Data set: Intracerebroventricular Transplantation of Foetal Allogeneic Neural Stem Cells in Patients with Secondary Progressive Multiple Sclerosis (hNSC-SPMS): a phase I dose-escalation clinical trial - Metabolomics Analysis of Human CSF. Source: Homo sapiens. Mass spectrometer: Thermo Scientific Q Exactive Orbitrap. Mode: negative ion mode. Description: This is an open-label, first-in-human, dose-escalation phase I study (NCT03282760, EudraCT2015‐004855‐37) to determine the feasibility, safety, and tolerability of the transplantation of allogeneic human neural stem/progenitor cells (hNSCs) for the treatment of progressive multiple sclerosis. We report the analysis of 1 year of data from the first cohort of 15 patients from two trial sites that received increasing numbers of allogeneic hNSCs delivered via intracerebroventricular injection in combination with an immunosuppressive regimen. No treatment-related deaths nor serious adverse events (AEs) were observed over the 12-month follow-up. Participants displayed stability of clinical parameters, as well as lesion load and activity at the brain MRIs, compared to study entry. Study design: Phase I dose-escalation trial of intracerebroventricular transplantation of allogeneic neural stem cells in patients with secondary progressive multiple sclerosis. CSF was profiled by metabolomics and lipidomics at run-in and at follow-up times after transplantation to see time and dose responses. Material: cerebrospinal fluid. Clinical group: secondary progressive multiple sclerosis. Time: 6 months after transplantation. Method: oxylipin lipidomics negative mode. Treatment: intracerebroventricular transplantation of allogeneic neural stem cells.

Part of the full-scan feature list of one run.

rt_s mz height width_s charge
16 161.972 1.9e4 4 -
16 146.922 1.1e5 2 -
16 225.001 2.2e4 11 -
16 208.953 2.0e4 4 -
16 105.935 2.0e4 5 -
17 250.120 2.3e4 16 -
17 221.129 1.9e4 4 -
17 567.088 2.2e4 6 -
18 121.059 2.2e4 18 -
18 118.932 1.9e4 3 -
18 199.108 2.2e4 14 -
18 226.120 2.1e4 3 -
18 160.841 2.0e4 6 -
18 275.906 2.0e4 5 -
19 146.922 1.1e5 2 -
19 207.125 2.4e4 5 -
19 239.140 2.4e4 4 -
19 359.084 1.9e4 5 -
20 136.931 2.2e4 21 -
20 110.060 2.3e4 11 -
20 285.927 2.3e4 10 -
20 169.086 2.2e4 16 -
21 218.104 3.1e4 21 -
21 251.115 2.9e4 29 -
21 232.120 2.6e4 20 -
21 223.120 2.5e4 20 -
21 315.059 2.0e4 5 -
21 146.922 1.1e5 3 -
21 256.121 2.5e4 21 -
21 561.041 2.2e4 6 -
21 200.082 2.1e4 4 -
22 259.120 3.6e4 28 -
22 260.115 2.9e4 18 -
22 263.115 2.7e4 11 -
22 115.029 2.6e4 11 -
22 184.072 2.4e4 11 -
22 274.131 2.3e4 13 -
22 139.061 1.9e4 3 -
22 252.997 1.9e4 7 -
23 212.094 2.7e4 10 -
23 143.938 2.5e4 9 -
23 161.972 2.4e4 11 -
23 201.078 8.5e4 17 -
23 190.062 5.2e4 17 -
23 190.073 4.6e4 17 -
23 203.057 4.1e4 14 -
23 231.088 3.9e4 15 -
23 104.042 3.8e4 15 -
23 186.067 3.4e4 11 -
23 210.078 2.9e4 10 -
23 169.051 2.9e4 12 -
23 175.861 2.8e4 13 -
23 135.029 2.5e4 9 -
23 196.062 2.3e4 7 -
23 241.084 2.3e4 9 -
23 230.068 2.3e4 8 -
23 159.056 2.2e4 7 -
23 206.068 2.2e4 9 -
23 272.116 2.0e4 9 -
23 206.057 2.0e4 5 -
23 175.062 1.6e5 17 -
23 121.051 1.6e5 26 -
23 137.035 1.4e5 16 -
23 166.061 1.1e5 18 -
23 149.046 1.0e5 17 -
23 146.922 9.9e4 2 -
23 186.078 5.9e4 17 -
23 172.062 5.7e4 17 -
23 219.088 5.6e4 18 -
23 156.056 5.5e4 18 -
23 149.035 5.2e4 15 -
23 142.040 5.2e4 18 -
23 172.051 4.6e4 17 -
23 168.041 4.2e4 12 -
23 208.072 3.8e4 12 -
23 188.057 3.7e4 13 -
23 196.072 3.5e4 21 -
23 213.078 3.3e4 14 -
23 218.068 3.3e4 9 -
23 244.084 3.2e4 9 -
23 184.062 3.2e4 13 -
23 246.100 3.1e4 12 -
23 129.045 3.0e4 27 -
23 234.100 2.9e4 11 -
23 240.089 2.4e4 9 -
23 155.902 2.4e4 8 -
23 229.084 2.3e4 7 -
23 201.088 2.1e4 3 -
24 189.078 1.3e5 18 -
24 118.040 1.2e5 18 -
24 164.046 1.2e5 16 -
24 140.045 1.2e5 16 -
24 177.077 1.0e5 24 -
24 111.019 9.8e4 17 -
24 178.061 9.5e4 17 -
24 144.056 9.0e4 20 -
24 141.030 7.3e4 11 -
24 182.056 4.1e4 12 -
24 232.084 4.0e4 11 -
24 163.050 3.9e4 16 -
24 194.057 3.8e4 10 -
24 162.030 3.6e4 11 -
24 129.029 3.5e4 12 -
24 195.088 3.2e4 21 -
24 200.057 2.9e4 10 -
24 209.067 2.7e4 9 -
24 226.073 2.6e4 9 -
24 227.094 2.5e4 13 -
24 126.018 2.4e4 9 -
24 190.949 2.3e4 7 -
24 199.072 2.1e4 10 -
24 145.051 1.8e5 19 -
24 131.035 1.7e5 27 -
24 107.035 1.4e5 20 -
24 173.046 7.1e4 16 -
24 193.073 6.9e4 13 -
24 126.030 6.8e4 13 -
24 137.046 4.3e4 16 -
24 205.962 2.9e4 16 -
24 223.083 2.9e4 10 -
24 181.072 2.8e4 13 -
24 235.083 2.4e4 9 -
24 249.099 2.3e4 11 -
24 176.057 2.2e4 7 -
24 133.059 2.1e4 5 -
24 170.072 2.0e4 3 -
24 181.918 1.9e4 3 -
25 136.051 3.0e5 18 -
25 119.024 1.2e5 17 -
25 187.062 1.1e5 17 -
25 138.030 6.4e4 13 -
25 158.035 4.8e4 16 -
25 199.062 4.0e4 15 -
25 167.045 3.1e4 12 -
25 170.056 2.7e4 9 -
25 258.100 2.5e4 7 -
25 213.088 2.4e4 15 -
25 145.040 2.4e4 9 -
25 279.908 2.2e4 6 -
25 213.113 2.0e4 5 -
25 732.177 2.0e4 7 -
25 122.035 3.0e5 16 1
25 133.051 1.2e5 19 -
25 183.067 3.5e4 13 -
25 220.084 3.2e4 10 -
25 180.041 2.9e4 9 -
25 167.057 2.7e4 11 -
25 255.100 2.4e4 9 -
25 221.068 2.4e4 9 -
25 160.051 1.3e5 18 -
25 146.035 9.0e4 17 -
25 191.057 6.6e4 12 -
25 216.089 5.7e4 17 -
25 151.062 4.1e4 17 -
25 159.030 2.9e4 11 -
25 139.907 2.0e4 6 -
26 163.062 2.4e5 17 1
26 171.067 1.3e5 20 -
26 152.046 1.1e5 16 -
26 155.045 5.8e4 16 -
26 214.073 5.5e4 12 -
26 228.089 4.4e4 17 -
26 135.019 4.3e4 15 -
26 243.100 2.7e4 9 -
26 177.041 2.6e4 9 -
26 567.089 2.1e4 5 -
26 118.932 2.1e4 9 -
26 202.073 7.8e4 13 -
26 123.019 7.4e4 16 -
26 205.073 6.8e4 16 -
26 217.073 4.4e4 14 -
27 132.019 2.4e4 8 -
27 189.041 2.1e4 5 -
27 188.046 2.1e4 7 -
27 202.062 2.0e4 7 -
27 187.928 2.0e4 5 -
27 197.083 2.0e4 5 -
27 271.228 2.3e4 7 -
27 144.942 2.3e4 10 -
27 248.115 2.2e4 10 -
27 119.034 2.0e5 14 -
27 176.046 5.7e4 16 -
27 204.089 3.7e4 17 -
27 153.030 3.2e4 10 -
27 108.055 2.7e4 18 -
27 160.062 2.6e4 11 -
27 140.034 2.4e4 12 -
27 185.046 2.3e4 10 -
27 175.051 2.0e4 3 -
28 165.077 4.9e4 24 -
28 164.956 2.8e4 6 -
28 143.035 2.5e4 10 -
28 134.987 2.3e4 6 -
28 132.066 2.3e4 5 -
28 257.176 2.2e4 9 -
28 225.089 2.1e4 10 -
28 139.061 2.1e4 4 -
28 150.030 7.0e4 16 -
28 155.036 2.2e4 9 -
28 122.893 1.9e4 6 -
29 159.056 2.4e4 3 -
29 136.893 2.7e4 5 -
29 267.072 2.3e4 10 -
29 229.144 2.1e4 6 -
29 232.120 2.1e4 5 -
29 243.125 2.1e4 4 -
29 103.014 2.1e4 3 -
29 259.999 2.0e4 8 -
30 200.093 2.9e4 20 -
30 219.125 2.1e4 3 -
30 201.088 2.0e4 4 -
30 186.929 2.0e4 3 -
30 174.077 2.7e4 23 -
30 234.125 2.2e4 4 -
30 187.072 2.0e4 4 -
30 140.082 1.9e4 4 -
31 242.105 2.9e4 15 -
32 308.886 4.2e4 3 -
32 272.907 2.9e4 3 -
32 276.914 1.8e5 4 -
32 129.003 1.6e5 4 -
32 232.998 1.1e5 16 -
32 320.887 9.0e4 3 -
32 126.988 8.3e4 4 -
32 302.930 7.5e4 4 -
32 231.916 7.2e4 3 -
32 300.973 5.3e4 3 -
32 131.986 4.8e4 3 -
32 261.047 4.6e4 3 -
32 178.948 4.0e4 4 -
32 237.099 3.5e4 25 -
32 265.877 3.4e4 3 -
32 148.949 2.7e5 4 1
32 307.907 1.8e5 4 -
32 136.939 1.3e5 4 -
32 120.954 1.2e5 4 -
32 164.944 1.0e5 4 -
32 278.908 6.4e4 3 -
32 154.983 6.2e4 4 -
32 143.019 5.4e4 4 -
32 142.983 5.3e4 4 -
32 294.880 5.2e4 3 -
32 146.970 5.2e4 3 -
32 235.922 4.8e4 3 -
32 247.911 4.7e4 3 -
32 168.998 4.4e4 3 -
32 229.020 4.3e4 3 -
32 243.036 4.2e4 3 -
32 280.913 4.1e4 3 -
32 153.999 3.9e4 3 -
32 212.005 3.7e4 2 -
32 260.919 3.7e4 3 -
32 290.941 3.5e4 2 -
32 405.864 3.4e4 2 -
33 290.934 1.8e5 3 -
33 164.934 1.8e5 4 -
33 418.890 1.2e5 3 1
33 216.969 1.0e5 3 -
33 139.983 7.5e4 4 -
33 398.976 6.4e4 3 -
33 316.985 6.4e4 3 -
33 308.906 6.3e4 4 -
33 385.962 5.7e4 3 -
33 102.987 5.5e4 4 -
33 458.869 5.5e4 3 -
33 412.876 5.1e4 3 -
33 331.001 5.0e4 3 -
33 248.919 4.9e4 3 -
33 305.927 4.6e4 3 -
33 434.867 4.3e4 3 -
33 330.949 4.1e4 2 -
33 172.993 3.9e4 3 -
33 344.888 3.7e4 1 -
33 391.884 3.4e4 2 -
33 313.922 3.4e4 3 -
33 271.957 3.3e4 3 -
33 378.907 3.2e4 1 -
33 332.963 3.1e4 2 -
33 201.984 2.9e4 3 -
33 114.987 2.3e5 4 -
33 500.920 1.4e5 3 -
33 389.887 1.3e5 3 -
33 516.897 9.0e4 3 1
33 286.958 8.7e4 3 -
33 501.921 7.8e4 2 -
33 529.091 7.7e4 4 1
33 269.960 7.4e4 3 -
33 294.947 6.4e4 3 -
33 361.892 5.4e4 3 -
33 122.951 5.0e4 4 -
33 376.910 4.6e4 3 -
33 400.938 4.6e4 2 -
33 236.932 4.5e4 3 -
33 220.924 3.9e4 2 -
33 643.072 3.8e4 2 -
33 116.985 3.7e4 5 -
33 200.005 3.4e4 3 -
33 401.950 3.4e4 2 -
33 273.911 3.2e4 2 -
33 210.950 2.7e4 3 -
33 262.930 3.0e5 3 1
33 284.996 2.7e5 3 1
33 322.942 2.2e5 3 1
33 358.945 1.4e5 3 -
33 384.960 1.3e5 3 -
33 255.980 1.2e5 3 -
33 155.978 1.2e5 4 -
33 472.925 1.0e5 3 1
33 276.954 9.8e4 3 -
33 208.961 9.6e4 4 -
33 278.925 9.2e4 3 -
33 502.918 8.3e4 3 -
33 184.903 8.2e4 4 -
33 421.888 7.5e4 3 -
33 256.964 7.0e4 3 -
33 263.918 7.0e4 4 -
33 330.976 6.6e4 3 -
33 243.980 6.5e4 3 -
33 314.970 6.5e4 3 -
33 359.945 6.0e4 4 -
33 360.942 5.9e4 3 -
33 200.989 5.7e4 4 -
33 253.964 5.6e4 3 -
33 369.960 5.6e4 3 -
33 422.887 5.5e4 3 -
33 216.995 5.0e4 4 -
33 260.942 4.6e4 3 -
33 230.909 4.3e4 3 -
33 247.031 3.7e4 3 -
33 197.005 3.6e4 3 -
33 217.970 3.4e4 2 -
33 309.905 3.2e4 3 -
33 260.951 3.2e4 2 -
33 205.002 3.1e4 3 -
33 257.977 3.1e4 2 -
33 311.970 3.0e4 2 -
33 503.868 2.7e4 2 -
34 217.020 1.8e5 4 -
34 278.915 1.2e5 3 -
34 150.946 1.1e5 4 -
34 289.949 7.4e4 3 -
34 279.912 6.7e4 4 -
34 234.935 6.4e4 3 -
34 426.919 5.9e4 2 -
34 230.151 5.2e4 2 -
34 275.063 4.3e4 3 -
34 185.030 3.5e4 3 -
34 459.871 3.1e4 2 -
34 203.004 1.9e5 4 -
34 426.932 1.2e5 3 -
34 380.927 9.2e4 3 -
34 259.078 7.8e4 1 -
34 338.967 7.2e4 3 -
34 470.905 6.3e4 3 -
34 175.968 4.0e4 3 -
34 428.930 4.0e4 2 -
34 352.983 3.7e4 2 -
35 340.947 2.8e5 2 1
35 270.992 1.5e5 2 -
35 232.923 1.1e5 4 -
35 343.894 9.8e4 1 -
35 356.924 7.9e4 4 -
35 232.932 7.7e4 1 -
35 680.884 3.0e5 2 1
35 748.871 2.1e5 2 -
35 352.912 1.6e5 1 -
35 411.881 1.5e5 2 -
35 406.967 1.4e5 2 -
35 292.975 1.4e5 1 -
35 380.939 1.3e5 1 -
35 306.990 1.1e5 2 -
35 285.008 1.0e5 2 -
35 338.980 9.1e4 3 -
35 173.103 8.0e4 3 -
35 360.962 8.0e4 2 -
35 463.041 4.0e4 1 -
35 397.889 3.0e5 2 -
35 326.903 2.0e5 2 -
35 194.973 1.9e5 2 -
35 329.902 1.6e5 2 -
35 365.888 1.5e5 2 -
35 254.926 1.3e5 2 -
35 258.916 1.2e5 2 -
35 224.999 1.0e5 4 -
35 261.914 9.4e4 2 -
35 145.097 9.4e4 3 -
35 193.926 9.1e4 3 -
35 328.904 8.8e4 2 -
35 420.983 8.4e4 2 -
35 297.900 8.2e4 2 -
35 171.001 7.9e4 2 -
35 342.873 7.0e4 2 -
35 428.948 6.7e4 2 -
35 114.935 6.5e4 2 -
35 229.069 5.1e4 2 -
35 183.113 3.5e4 8 -
35 167.045 3.0e4 2 -
36 360.974 3.0e5 3 -
36 292.987 2.9e5 3 -
36 307.002 2.4e5 2 -
